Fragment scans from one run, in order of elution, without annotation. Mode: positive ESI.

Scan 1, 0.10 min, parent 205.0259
# m/z  intensité
56.964  0.05
84.961  1.00
98.989  0.32
102.971  0.10
116.999  0.24
120.953  0.05
120.982  0.06
135.010  0.17
144.994  0.26
156.978  0.11
163.003  0.15
174.985  0.47
181.015  0.10
184.971  0.20

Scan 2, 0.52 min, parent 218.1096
# m/z  intensité
84.082  0.34
84.960  0.32
120.083  0.38
127.007  0.41
133.020  0.28
147.031  0.53
173.014  0.47
174.005  0.31
174.987  0.40
179.000  0.32
197.015  0.66
198.997  0.53
200.993  0.31
218.111  1.00

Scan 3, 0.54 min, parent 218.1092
# m/z  intensité
84.961  0.52
112.991  0.36
120.084  0.36
129.023  0.51
147.031  0.70
156.141  0.49
174.987  0.49
176.089  0.34
191.025  0.40
197.014  0.63
198.932  0.33
198.994  0.49
215.023  0.62
218.108  1.00

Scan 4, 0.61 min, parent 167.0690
# m/z  intensité
84.960  1.00
91.056  0.07
93.071  0.10
95.051  0.07
102.971  0.13
103.055  0.37
108.069  0.08
109.074  0.08
110.099  0.09
120.081  0.55
120.982  0.06
121.085  0.06
124.077  0.08
148.114  0.06

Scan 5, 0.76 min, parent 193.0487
# m/z  intensité
98.975  0.05
119.061  0.28
120.069  0.06
129.026  0.05
145.078  0.05
147.059  0.09
147.102  0.05
148.064  0.28
151.043  0.05
168.984  0.05
175.092  0.05
176.059  1.00
186.994  0.09
191.085  0.14

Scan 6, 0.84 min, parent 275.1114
# m/z  intensité
189.046  0.17
198.935  0.08
205.038  0.10
207.054  0.15
216.943  0.16
217.075  0.07
234.953  1.00
235.950  0.10
236.949  0.10
248.024  0.07
252.964  0.37
259.118  0.21
273.172  0.11
275.111  0.20

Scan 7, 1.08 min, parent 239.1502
# m/z  intensité
89.060  0.12
105.035  0.12
107.061  0.27
108.069  0.24
109.076  0.12
121.078  0.11
126.079  0.10
135.092  0.10
177.139  0.54
181.083  0.11
195.151  0.11
205.134  1.00
223.145  0.52
236.954  0.17

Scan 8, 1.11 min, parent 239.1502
# m/z  intensité
105.035  0.16
107.062  0.23
108.070  0.33
121.073  0.12
122.082  0.10
170.052  0.09
174.992  0.09
177.140  0.55
195.154  0.11
205.135  1.00
207.056  0.10
215.021  0.11
216.056  0.10
223.147  0.53

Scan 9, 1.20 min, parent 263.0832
# m/z  intensité
84.960  0.31
98.986  0.19
105.037  0.09
116.998  0.10
144.994  0.37
147.004  0.10
163.003  0.29
181.012  0.14
200.993  0.12
205.026  0.09
216.944  0.09
234.954  0.47
244.937  0.19
261.132  1.00

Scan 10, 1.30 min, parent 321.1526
# m/z  intensité
123.043  0.05
130.089  0.05
135.009  0.06
139.041  0.11
178.961  0.05
179.000  0.06
216.953  0.05
233.096  0.07
248.943  0.08
266.948  0.08
303.142  1.00
304.144  0.10
319.146  0.07
321.154  0.33

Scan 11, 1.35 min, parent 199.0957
# m/z  intensité
84.962  0.07
97.009  0.05
116.983  0.06
120.953  0.06
125.005  0.09
138.964  0.10
140.964  0.08
156.975  0.35
158.972  0.06
174.984  1.00
176.983  0.57
180.991  0.05
192.990  0.06
194.991  0.19

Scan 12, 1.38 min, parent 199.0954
# m/z  intensité
78.997  0.06
84.961  0.08
120.955  0.10
125.001  0.08
138.963  0.13
140.960  0.07
156.974  0.34
158.972  0.19
168.964  0.05
174.001  0.06
174.984  1.00
176.982  0.51
192.987  0.06
194.993  0.12

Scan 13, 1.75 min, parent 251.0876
# m/z  intensité
105.034  0.04
141.057  0.04
156.975  0.04
160.077  0.05
163.030  0.06
174.988  0.07
198.932  0.11
215.020  0.03
216.944  0.18
234.952  1.00
235.950  0.06
243.015  0.03
248.943  0.06

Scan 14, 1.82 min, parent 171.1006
# m/z  intensité
68.998  0.14
81.034  0.05
84.959  0.15
91.055  0.16
97.007  0.06
109.027  0.07
111.008  1.00
111.045  0.04
119.031  0.05
126.031  0.27
141.056  0.20
160.027  0.05

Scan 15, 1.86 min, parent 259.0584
# m/z  intensité
84.962  0.12
173.050  0.12
181.020  0.16
181.053  0.14
198.998  0.17
199.031  0.41
216.943  0.24
217.040  0.77
230.931  0.18
234.952  1.00
235.050  0.29
235.952  0.20
248.939  0.15
252.963  0.32

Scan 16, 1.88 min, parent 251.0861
# m/z  intensité
151.039  0.05
173.013  0.05
174.988  0.10
179.065  0.05
185.013  0.04
191.027  0.05
192.105  0.06
198.931  0.17
200.946  0.05
215.022  0.06
216.942  0.11
219.150  0.04
234.953  1.00
237.027  0.04

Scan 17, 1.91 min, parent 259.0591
# m/z  intensité
181.019  0.23
198.930  0.14
198.996  0.19
199.029  0.37
200.995  0.11
215.061  0.10
216.945  0.23
217.040  0.71
230.931  0.20
234.954  1.00
235.050  0.30
235.953  0.09
248.942  0.15
252.962  0.32

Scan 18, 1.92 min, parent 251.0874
# m/z  intensité
84.960  0.03
98.985  0.04
105.033  0.03
145.020  0.04
158.925  0.03
163.031  0.04
174.985  0.03
184.975  0.03
191.025  0.03
198.933  0.08
216.941  0.14
234.953  1.00
235.953  0.04
249.127  0.03

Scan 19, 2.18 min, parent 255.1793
# m/z  intensité
70.067  0.05
98.987  0.05
174.986  0.11
185.082  0.06
198.932  0.12
212.921  0.06
216.942  0.22
217.940  0.06
219.154  0.06
234.954  1.00
235.952  0.17
236.952  0.12
237.160  0.08
252.962  0.42

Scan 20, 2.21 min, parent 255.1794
# m/z  intensité
110.976  0.04
116.994  0.05
158.930  0.04
174.988  0.04
181.135  0.05
198.931  0.08
216.942  0.13
234.953  1.00
235.951  0.09
236.951  0.10
237.160  0.09
248.941  0.07
252.962  0.36
255.176  0.05

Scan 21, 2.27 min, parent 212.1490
# m/z  intensité
81.045  0.22
82.054  0.34
84.960  0.07
95.061  0.25
105.035  0.06
133.981  0.08
142.987  0.09
165.140  0.58
166.142  0.12
176.984  0.06
193.135  1.00
194.138  0.21
195.148  0.05
212.149  0.08

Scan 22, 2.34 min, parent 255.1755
# m/z  intensité
107.061  0.13
108.070  0.18
121.078  0.09
191.155  0.46
198.934  0.05
209.167  0.09
216.942  0.07
219.151  1.00
220.155  0.16
234.953  0.58
237.162  0.79
238.165  0.14
252.959  0.16
255.173  0.72

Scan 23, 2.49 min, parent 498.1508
# m/z  intensité
133.052  0.05
153.056  0.20
154.062  0.08
167.073  0.04
170.059  0.06
185.082  1.00
186.086  0.12
194.058  0.06
197.082  0.06
209.083  0.10
227.093  0.07
268.071  0.04
317.086  0.06
403.093  0.05

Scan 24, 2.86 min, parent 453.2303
# m/z  intensité
265.145  0.01
318.216  0.01
391.195  0.02
435.221  0.65
436.224  0.16
437.230  0.03
451.216  0.28
453.232  1.00

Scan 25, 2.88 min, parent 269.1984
# m/z  intensité
70.066  1.00
102.094  0.05
112.087  0.14
159.033  0.06
177.046  0.13
191.118  0.37
195.055  0.18
204.140  0.05
219.114  0.11
233.163  0.09
237.123  0.05
251.177  0.12
267.122  0.08
267.160  0.19

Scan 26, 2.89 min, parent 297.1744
# m/z  intensité
179.119  0.15
181.049  0.09
193.135  0.10
207.151  0.11
211.145  0.11
233.168  0.23
251.175  0.09
258.966  0.20
261.161  0.43
262.165  0.07
263.174  0.08
279.171  0.68
280.174  0.09
297.173  1.00

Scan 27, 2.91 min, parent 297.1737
# m/z  intensité
102.092  0.07
179.119  0.10
181.048  0.08
205.136  0.07
205.171  0.10
233.166  0.47
233.967  0.11
251.175  0.11
258.964  0.07
261.161  0.83
262.163  0.13
279.171  0.63
280.172  0.09
297.173  1.00

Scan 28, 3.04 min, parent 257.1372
# m/z  intensité
111.083  0.07
165.140  0.06
169.054  0.07
181.054  0.19
199.065  0.40
215.028  0.05
215.062  0.10
217.076  1.00
233.069  0.12
234.953  0.20
235.086  0.64
237.197  0.05
252.964  0.06
257.135  0.18

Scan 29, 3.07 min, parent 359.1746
# m/z  intensité
181.054  0.09
197.048  0.02
199.065  0.32
200.068  0.02
215.059  0.06
217.076  0.94
218.078  0.07
233.071  0.09
235.086  1.00
236.090  0.09
253.096  0.03
359.170  0.03

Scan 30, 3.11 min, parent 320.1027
# m/z  intensité
98.976  1.00
116.987  0.30
154.125  0.24
158.998  0.29
159.084  0.28
167.070  0.65
177.007  0.21
181.052  0.40
187.076  0.29
189.093  0.21
217.077  0.53
235.088  0.55
248.115  0.22
249.115  0.60

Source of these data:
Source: Homo sapiens
MS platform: impact
This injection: method: C18 RP-UHPLC, positive mode, Bruker Maxis Impact; material: Urine
Project: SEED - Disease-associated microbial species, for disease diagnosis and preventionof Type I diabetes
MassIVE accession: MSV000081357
